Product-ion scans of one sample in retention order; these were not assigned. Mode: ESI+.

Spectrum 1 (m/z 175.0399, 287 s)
<Mz>175.042 171.050 162.047 147.043 119.046 153.042 136.036 167.814 148.052 121.081 124.998 141.962</Mz>
<intensity>999 337 128 92 63 50 44 44 43 37 30 23</intensity>

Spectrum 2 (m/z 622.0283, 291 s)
<Mz>622.029 540.003 475.993 245.937 413.976 289.941 287.944 267.941 477.995 245.838 424.192 455.974 513.568 557.769 207.110 289.054 331.953 227.980</Mz>
<intensity>999 243 165 109 92 88 61 47 44 43 43 43 43 40 39 37 37 35</intensity>

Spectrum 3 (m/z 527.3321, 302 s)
<Mz>527.335 233.071 519.010 194.929 418.031 394.891 506.860 294.111 482.821 267.082 396.867 461.978 289.177 333.168 369.148 491.332 216.792 222.943</Mz>
<intensity>999 113 113 105 105 98 90 86 86 83 83 83 79 75 75 75 71 68</intensity>

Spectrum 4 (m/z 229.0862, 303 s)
<Mz>229.089 175.043 163.948 131.053 154.021 147.036 201.099 214.067 173.881 145.932 145.986 149.057 160.082 187.031 113.953 115.964 141.957 204.968</Mz>
<intensity>999 314 79 72 72 69 67 67 65 62 60 60 57 55 53 53 48 48</intensity>

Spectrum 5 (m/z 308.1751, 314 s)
<Mz>134.062 134.030 144.080 183.918 290.892 155.085 160.124 201.075 139.008 218.138 278.017 260.957 177.123</Mz>
<intensity>999 129 122 104 94 87 84 80 70 70 63 52 38</intensity>

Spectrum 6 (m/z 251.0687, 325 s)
<Mz>251.069 243.173 229.932 156.977 131.975 123.114 187.211 219.756 229.094</Mz>
<intensity>999 24 19 16 14 13 13 12 11</intensity>

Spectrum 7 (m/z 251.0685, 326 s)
<Mz>251.069 131.055</Mz>
<intensity>999 19</intensity>

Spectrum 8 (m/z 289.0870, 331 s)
<Mz>266.070 275.077 229.088 251.066 257.069 175.039 230.093 248.053 161.035 269.073 211.078 256.884 189.065 133.043 248.288 158.062 185.057 260.840</Mz>
<intensity>999 788 642 356 295 192 181 124 115 108 96 91 89 87 84 77 75 75</intensity>

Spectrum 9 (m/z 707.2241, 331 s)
<Mz>251.068 252.070 269.081 479.149 371.108 476.128 477.137 480.156 266.060 303.059 257.062 270.083 249.206 537.211 291.049 326.663 487.057 362.099</Mz>
<intensity>999 310 207 207 188 87 77 70 50 45 42 42 41 41 37 35 35 34</intensity>

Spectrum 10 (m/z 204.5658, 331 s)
<Mz>160.016 192.041 194.052 128.064 183.040 133.100 131.973 161.038 147.118 172.029 169.025 181.016 95.088 134.105 114.972 113.966 119.084 129.069</Mz>
<intensity>999 603 212 203 203 193 188 169 159 154 145 140 125 125 116 101 101 101</intensity>

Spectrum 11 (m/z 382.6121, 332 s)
<Mz>266.071 371.104 380.110 229.086 275.078 257.065 303.049 345.144 362.100 243.069 278.085 325.153 211.060 214.068 372.114 117.001 343.045 370.832</Mz>
<intensity>999 975 584 232 215 165 141 123 120 116 116 116 109 106 102 98 95 95</intensity>

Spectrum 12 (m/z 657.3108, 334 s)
<Mz>657.314 413.176 245.145 453.204 227.085 129.056 454.216 187.093 373.200 519.670 414.184 114.923 415.183 417.986 479.128 645.540 653.376 159.037</Mz>
<intensity>999 160 101 74 60 50 46 37 32 30 28 26 25 25 25 25 25 22</intensity>

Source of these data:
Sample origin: Citrus sinensis
Mass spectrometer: maXis 4G
Preparation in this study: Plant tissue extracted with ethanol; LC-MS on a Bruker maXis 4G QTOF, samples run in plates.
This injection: genotype: rootstock: 897 (Cleo x Flying Dragon Trifoliate); strain: Ruby Red; material: Roots; hlb disease rating: 4; health: Sick
Dataset: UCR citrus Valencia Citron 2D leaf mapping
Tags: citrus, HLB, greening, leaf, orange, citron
